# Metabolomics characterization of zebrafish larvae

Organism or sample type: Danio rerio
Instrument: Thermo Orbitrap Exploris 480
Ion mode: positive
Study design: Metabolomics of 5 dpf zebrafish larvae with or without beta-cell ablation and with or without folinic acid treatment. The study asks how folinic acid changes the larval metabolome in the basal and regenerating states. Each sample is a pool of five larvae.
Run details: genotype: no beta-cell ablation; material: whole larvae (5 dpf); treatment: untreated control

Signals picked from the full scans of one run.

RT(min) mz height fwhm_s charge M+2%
2.66 690.514 8.0e4 23 - -
2.68 82.052 5.8e5 9 - -
2.68 346.332 3.7e5 14 1 -
2.68 408.368 3.2e5 9 1 -
2.68 92.950 2.2e5 5 - -
2.68 188.165 1.7e5 5 - -
2.68 211.169 1.7e5 7 - -
2.68 853.563 1.7e5 7 - -
2.68 193.159 1.6e5 7 - -
2.68 861.547 1.5e5 9 - -
2.68 295.212 1.2e5 6 - -
2.68 271.101 1.2e5 5 - -
2.68 270.279 1.2e5 12 - -
2.68 341.153 1.1e5 7 - -
2.68 235.133 1.0e5 12 - -
2.68 175.148 1.0e5 7 - -
2.68 456.343 9.8e4 5 - -
2.68 100.399 9.4e4 9 - -
2.68 554.239 9.1e4 5 - -
2.68 170.154 9.0e4 5 - -
2.68 749.532 8.4e4 16 - -
2.68 161.096 8.3e4 14 - -
2.69 878.575 4.6e5 10 1 -
2.69 198.185 3.4e5 5 - -
2.69 279.170 2.2e5 7 - -
2.69 575.504 2.1e5 9 1 -
2.69 100.287 2.0e5 9 - -
2.69 356.264 1.9e5 5 - -
2.69 191.081 1.8e5 11 - -
2.69 450.270 1.5e5 5 - -
2.69 890.574 1.5e5 16 - -
2.69 613.640 1.5e5 18 - -
2.69 302.132 1.3e5 4 - -
2.69 352.091 1.3e5 3 - -
2.69 663.454 1.3e5 21 - -
2.69 682.541 1.2e5 18 - -
2.69 144.138 1.2e5 6 - -
2.69 416.253 1.2e5 9 - -
2.69 222.053 1.2e5 3 - -
2.69 248.149 1.0e5 5 - -
2.69 312.217 8.6e4 5 - -
2.70 347.316 3.2e5 10 - -
2.70 862.559 2.2e5 8 1 -
2.70 240.144 2.1e5 5 - -
2.70 209.154 1.8e5 12 - -
2.70 496.421 1.4e5 10 - -
2.70 223.118 1.2e5 5 - -
2.70 208.170 1.1e5 9 - -
2.70 298.186 1.0e5 5 - -
2.70 334.223 9.0e4 3 - -
2.71 327.098 6.0e5 5 1 -
2.71 852.560 3.0e5 8 - -
2.71 284.170 2.5e5 5 - -
2.71 400.291 1.4e5 5 - -
2.71 328.197 1.3e5 4 - -
2.71 266.173 8.6e4 5 - -
2.71 195.123 8.2e4 18 - -
2.72 364.342 7.1e5 10 1 -
2.72 169.043 6.0e5 5 - -
2.72 386.117 4.5e5 5 1 -
2.72 766.562 3.5e5 14 1 -
2.72 806.694 3.2e5 17 - -
2.72 817.651 3.1e5 21 - -
2.72 601.519 2.2e5 10 1 -
2.72 614.644 2.2e5 14 - -
2.72 452.395 1.8e5 9 - -
2.72 540.199 1.2e5 7 - -
2.72 285.199 1.1e5 8 - -
2.72 163.148 1.0e5 5 - -
2.72 538.244 1.0e5 8 - -
2.72 180.174 9.9e4 4 - -
2.72 271.991 9.6e4 4 - -
2.72 338.163 9.5e4 3 - -
2.72 383.006 8.4e4 4 - -
2.72 191.143 8.2e4 8 - -
2.73 319.140 3.8e5 5 - -
2.73 577.519 3.4e5 37 1 -
2.73 526.244 2.3e5 4 1 -
2.73 314.179 1.7e5 7 - -
2.73 303.290 1.3e5 9 - -
2.73 297.217 1.2e5 5 - -
2.73 391.342 1.1e5 9 - -
2.73 320.316 1.1e5 10 - -
2.73 344.073 1.0e5 3 - -
2.73 540.447 9.3e4 9 - -
2.73 308.295 8.5e4 12 - -
2.73 444.316 8.2e4 4 - -
2.73 372.223 8.0e4 4 - -
2.74 329.189 5.7e5 8 1 -
2.74 478.310 3.2e5 6 1 -
2.74 805.690 2.2e5 18 - -
2.74 394.099 2.0e5 3 - -
2.74 301.212 1.7e5 4 - -
2.74 210.185 1.3e5 7 - -
2.74 503.207 1.3e5 6 - -
2.74 411.126 1.3e5 4 - -
2.74 442.327 1.1e5 5 - -
2.74 242.175 8.5e4 4 - -
2.74 612.636 8.2e4 18 - -
2.75 272.132 5.1e5 15 - -
2.75 92.950 3.4e5 10 - -
2.75 300.290 1.6e5 4 - -
2.75 93.062 1.5e5 14 - -
2.75 294.101 1.2e5 3 - -
2.75 237.170 1.1e5 5 - -
2.75 842.664 9.7e4 14 - -
2.77 214.180 7.9e5 5 1 -
2.77 651.535 7.4e5 16 1 -
2.77 193.143 6.3e5 5 - -
2.77 816.647 6.2e5 22 - -
2.77 87.625 4.1e5 10 - -
2.77 188.082 4.0e5 5 - -
2.77 862.632 2.2e5 71 1 -
2.77 210.170 2.1e5 5 - -
2.77 388.227 2.0e5 7 - -
2.77 294.155 1.9e5 5 - -
2.77 796.512 1.8e5 4 - -
2.77 87.736 1.7e5 15 - -
2.77 792.577 1.6e5 12 - -
2.77 297.036 1.5e5 4 - -
2.77 888.647 1.5e5 20 1 -
2.77 218.139 1.2e5 3 - -
2.77 800.617 1.0e5 23 - -
2.77 492.326 9.8e4 6 - -
2.77 818.655 9.0e4 7 - -
2.77 653.427 8.8e4 6 2 -
2.77 256.191 8.7e4 3 - -
2.77 229.191 8.6e4 4 - -
2.77 156.138 8.6e4 8 - -
2.77 348.274 7.9e4 3 - -
2.78 750.471 6.1e5 5 1 -
2.78 277.165 3.9e5 4 - -
2.78 294.191 3.7e5 4 - -
2.78 215.128 3.1e5 4 - -
2.78 174.149 2.6e5 5 - -
2.78 472.280 1.9e5 5 - -
2.78 850.518 1.8e5 5 1 -
2.78 307.071 1.7e5 3 - -
2.78 416.155 1.5e5 5 - -
2.78 281.196 1.5e5 5 - -
2.78 313.085 1.4e5 3 - -
2.78 338.218 1.4e5 4 - -
2.78 219.113 1.3e5 6 - -
2.78 596.127 1.3e5 3 - -
2.78 532.312 1.0e5 3 - -
2.78 303.180 9.2e4 3 - -
2.78 382.244 8.8e4 3 - -
2.78 112.051 7.8e4 15 - -
2.79 230.175 7.5e5 4 - -
2.79 146.980 5.0e5 17 - -
2.79 159.113 3.5e5 5 - -
2.79 724.455 2.3e5 5 1 -
2.79 722.439 2.3e5 5 1 -
2.79 556.255 2.0e5 5 1 -
2.79 305.153 1.6e5 4 - -
2.79 313.075 8.7e4 10 - -
2.79 663.769 8.5e4 4 3 -
2.79 678.779 7.8e4 4 3 -
2.80 260.149 2.1e5 5 - -
2.80 342.249 1.8e5 5 - -
2.80 808.546 1.3e5 9 - -
2.80 348.127 1.3e5 5 - -
2.80 190.090 8.2e4 5 - -
2.80 243.123 8.2e4 5 - -
2.80 429.297 7.7e4 5 - -
2.81 366.202 3.7e5 4 - -
2.81 309.052 3.7e5 5 - -
2.81 302.171 3.4e5 5 - -
2.81 222.070 2.9e5 4 - -
2.81 820.476 2.8e5 4 1 -
2.81 285.221 2.3e5 5 - -
2.81 245.059 2.0e5 3 - -
2.81 448.190 1.5e5 4 - -
2.81 225.112 1.5e5 6 - -
2.81 675.441 1.5e5 6 2 -
2.81 247.111 1.4e5 3 - -
2.81 565.138 1.4e5 4 - -
2.81 552.294 1.4e5 4 - -
2.81 719.969 1.3e5 3 - -
2.81 208.133 1.1e5 3 - -
2.81 708.423 1.0e5 6 - -
2.81 176.071 9.8e4 3 - -
2.81 337.143 8.7e4 10 - -
2.82 876.537 4.3e5 6 1 -
2.82 428.312 2.7e5 5 1 -
2.82 296.170 1.9e5 4 - -
2.82 756.481 1.7e5 4 - -
2.82 397.110 1.6e5 3 - -
2.82 447.182 1.3e5 3 - -
2.82 763.492 1.2e5 3 2 -
2.82 620.364 1.1e5 3 - -
2.82 834.491 1.1e5 4 - -
2.82 228.160 1.0e5 5 - -
2.82 761.303 9.1e4 4 - -
2.82 274.165 8.4e4 11 - -
2.82 430.301 8.3e4 4 - -
2.82 207.102 7.8e4 5 - -
2.83 536.253 5.2e5 4 1 -
2.83 752.486 2.8e5 4 1 -
2.83 245.138 2.6e5 5 - -
2.83 547.194 2.5e5 4 - -
2.83 814.524 2.4e5 4 - -
2.83 239.103 2.3e5 6 - -
2.83 272.259 2.2e5 3 - -
2.83 288.219 1.8e5 4 - -
2.83 205.159 1.6e5 3 - -
2.83 780.481 1.5e5 3 - -
2.83 812.543 1.4e5 20 - -
2.83 204.123 1.1e5 3 - -
2.83 248.095 1.1e5 3 - -
2.83 201.112 1.0e5 7 - -
2.83 254.160 9.7e4 6 - -
2.84 257.092 7.1e5 3 - -
2.84 198.149 6.7e5 4 - -
2.84 422.384 5.7e5 9 1 -
2.84 216.159 5.4e5 4 - -
2.84 315.174 5.1e5 5 1 -
2.84 200.164 4.2e5 3 - -
2.84 298.101 3.4e5 4 - -
2.84 313.148 3.2e5 3 - -
2.84 801.684 2.7e5 3 1 -
2.84 841.715 2.2e5 5 1 -
2.84 268.089 2.0e5 3 - -
2.84 674.439 1.9e5 5 - -
2.84 862.562 1.8e5 9 - -
2.84 333.173 1.7e5 5 - -
2.84 476.149 1.5e5 3 - -
2.84 702.470 1.5e5 3 1 -
2.84 811.669 1.5e5 3 - -
2.84 719.467 1.4e5 5 - -
2.84 71.031 1.3e5 3 - -
2.84 356.132 1.3e5 3 - -
2.84 459.146 1.2e5 3 - -
2.84 734.498 1.2e5 3 - -
2.84 612.410 1.1e5 3 - -
2.84 148.039 1.0e5 16 - -
2.84 297.080 1.0e5 5 - -
2.84 478.164 9.2e4 3 - -
2.84 90.410 8.9e4 3 - -
2.84 354.058 8.8e4 3 - -
2.84 474.327 8.5e4 3 - -
2.84 827.700 8.3e4 3 - -
2.86 522.237 7.3e5 4 1 -
2.86 361.331 6.3e5 14 - -
2.86 887.563 5.8e5 23 - -
2.86 741.591 5.0e5 3 1 -
2.86 759.638 4.8e5 3 1 24
2.86 580.146 4.6e5 3 - -
2.86 324.138 4.6e5 3 - -
2.86 731.607 4.2e5 3 - -
2.86 286.102 4.2e5 5 - -
2.86 358.140 3.5e5 3 - -
2.86 529.364 3.0e5 4 - -
2.86 636.423 2.8e5 5 1 -
2.86 270.191 2.6e5 5 - -
2.86 466.410 2.5e5 9 - -
2.86 414.297 2.5e5 3 - -
2.86 500.374 2.1e5 3 - -
2.86 676.454 2.0e5 7 - -
2.86 314.217 1.9e5 3 - -
2.86 209.138 1.8e5 5 - -
2.86 405.357 1.8e5 9 - -
2.86 716.450 1.7e5 3 - -
2.86 629.542 1.7e5 4 - -
2.86 379.300 1.6e5 3 - -
2.86 678.471 1.6e5 4 - -
2.86 316.112 1.5e5 3 - -
2.86 510.437 1.5e5 11 - -
2.86 816.538 1.3e5 3 - -
2.86 648.423 1.3e5 3 - -
2.86 660.424 1.3e5 4 - -
2.86 376.223 1.1e5 6 - -
2.86 258.170 1.1e5 4 - -
2.86 304.121 9.5e4 4 - -
2.86 704.485 8.6e4 3 - -
2.86 221.092 8.4e4 10 - -
2.87 160.133 4.1e5 4 - -
2.87 622.408 2.2e5 4 - -
2.87 361.107 2.1e5 3 - -
2.88 474.357 6.9e5 4 1 -
2.88 556.302 6.6e5 3 1 -
2.88 114.091 5.6e5 5 - -
2.88 377.157 4.9e5 3 - -
2.88 278.088 4.7e5 3 - -
2.88 489.369 3.3e5 3 - -
2.88 179.078 2.9e5 3 - -
2.88 550.351 2.5e5 3 - -
2.88 533.325 1.9e5 3 - -
2.88 620.393 1.6e5 5 1 -
2.88 253.165 1.6e5 5 - -
2.88 614.427 1.5e5 3 - -
2.88 267.180 1.4e5 3 - -
2.88 358.111 1.4e5 5 - -
2.88 301.213 1.4e5 3 - -
2.88 340.233 1.3e5 3 - -
2.88 186.113 1.3e5 6 - -
2.88 176.074 1.1e5 5 - -
2.89 482.324 7.4e5 4 1 -
2.89 372.311 7.0e5 4 1 -
2.89 370.295 6.6e5 3 1 -
2.89 516.309 6.3e5 4 1 -
2.89 603.293 6.3e5 4 - -
2.89 621.303 6.2e5 4 1 -
2.89 434.174 6.0e5 4 1 -
2.89 556.339 5.7e5 3 1 -
2.89 399.358 5.6e5 3 1 -
2.89 457.364 5.5e5 3 - -
2.89 358.295 5.4e5 3 - -
2.89 546.356 5.4e5 4 - -
2.89 268.118 5.0e5 4 - -
2.89 385.274 4.9e5 3 1 -
2.89 413.337 4.8e5 3 - -
2.89 508.340 4.8e5 4 1 -
2.89 396.311 4.6e5 3 1 -
2.89 361.274 4.6e5 4 - -
2.89 448.344 4.3e5 3 1 -
2.89 387.321 4.2e5 3 - -
2.89 445.106 4.1e5 4 - -
2.89 483.380 3.9e5 4 - -
2.89 461.114 3.9e5 4 - -
2.89 422.327 3.7e5 3 - -
2.89 666.435 3.7e5 3 - -
2.89 386.326 3.4e5 3 - -
2.89 489.096 3.3e5 3 - -
2.89 528.273 3.2e5 3 - -
2.89 508.221 3.2e5 4 - -
2.89 721.586 3.1e5 4 1 -
2.89 437.338 3.0e5 3 - -
2.89 142.087 3.0e5 3 - -
2.89 492.308 2.9e5 3 - -
2.89 308.070 2.9e5 3 - -
2.89 573.302 2.7e5 3 - -
2.89 506.325 2.7e5 3 - -
2.89 268.263 2.5e5 3 - -
2.89 680.387 2.5e5 5 - -
2.89 596.371 2.4e5 3 - -
2.89 480.345 2.4e5 3 - -
2.89 606.377 2.4e5 5 - -
2.89 638.330 2.4e5 3 - -
2.89 481.364 2.4e5 3 - -
2.89 636.359 2.3e5 4 - -
2.89 566.325 2.3e5 3 - -
2.89 524.335 2.2e5 3 - -
2.89 594.377 2.2e5 4 - -
2.89 510.355 2.2e5 3 - -
2.89 448.035 2.1e5 4 - -
2.89 429.369 2.0e5 3 - -
2.89 465.368 2.0e5 3 - -
2.89 480.308 1.8e5 3 - -
2.89 653.549 1.8e5 18 - -
2.89 100.076 1.8e5 5 - -
2.89 385.306 1.8e5 3 - -
2.89 645.304 1.7e5 4 - -
2.89 503.348 1.6e5 3 - -
2.89 412.342 1.5e5 3 - -
2.89 548.369 1.5e5 3 - -
2.89 553.201 1.4e5 3 - -
2.89 504.280 1.4e5 3 - -
2.89 232.191 1.3e5 3 - -
2.89 337.274 1.3e5 3 - -
2.89 597.303 1.3e5 3 - -
2.89 410.290 1.2e5 3 - -
2.89 558.319 1.2e5 3 - -
2.89 142.337 1.2e5 3 - -
2.89 455.349 1.2e5 3 - -
2.89 676.419 1.2e5 3 - -
2.89 579.293 1.1e5 3 - -
2.89 724.413 1.0e5 3 - -
2.89 341.305 1.0e5 4 - -
2.90 333.086 7.6e5 5 - -
2.90 240.232 6.8e5 4 - -
2.90 590.322 6.2e5 5 1 21
2.90 417.278 5.1e5 4 - -
2.90 360.363 3.5e5 3 - -
2.90 256.090 3.4e5 6 - -
2.90 524.300 3.4e5 4 - -
2.90 356.280 3.4e5 3 - -
2.90 478.293 3.3e5 3 - -
2.90 454.292 3.0e5 3 - -
2.90 366.264 3.0e5 3 - -
2.90 630.422 3.0e5 4 - -
2.90 583.324 2.7e5 3 - -
2.90 392.280 2.6e5 4 - -
2.90 584.334 2.6e5 3 - -
2.90 368.279 2.6e5 3 - -
2.90 344.280 2.4e5 3 - -
2.90 627.293 2.4e5 3 - -
2.90 196.097 2.2e5 3 - -
2.90 599.319 2.2e5 3 - -
2.90 462.322 1.9e5 4 - -
2.90 502.292 1.9e5 3 - -
2.90 381.275 1.8e5 3 - -
2.90 562.286 1.8e5 3 - -
2.90 508.304 1.7e5 3 - -
2.90 438.298 1.7e5 3 - -
2.90 628.405 1.7e5 3 - -
2.90 636.388 1.6e5 4 - -
2.90 662.331 1.5e5 3 - -
2.90 435.322 1.5e5 3 - -
2.90 304.158 1.2e5 7 - -
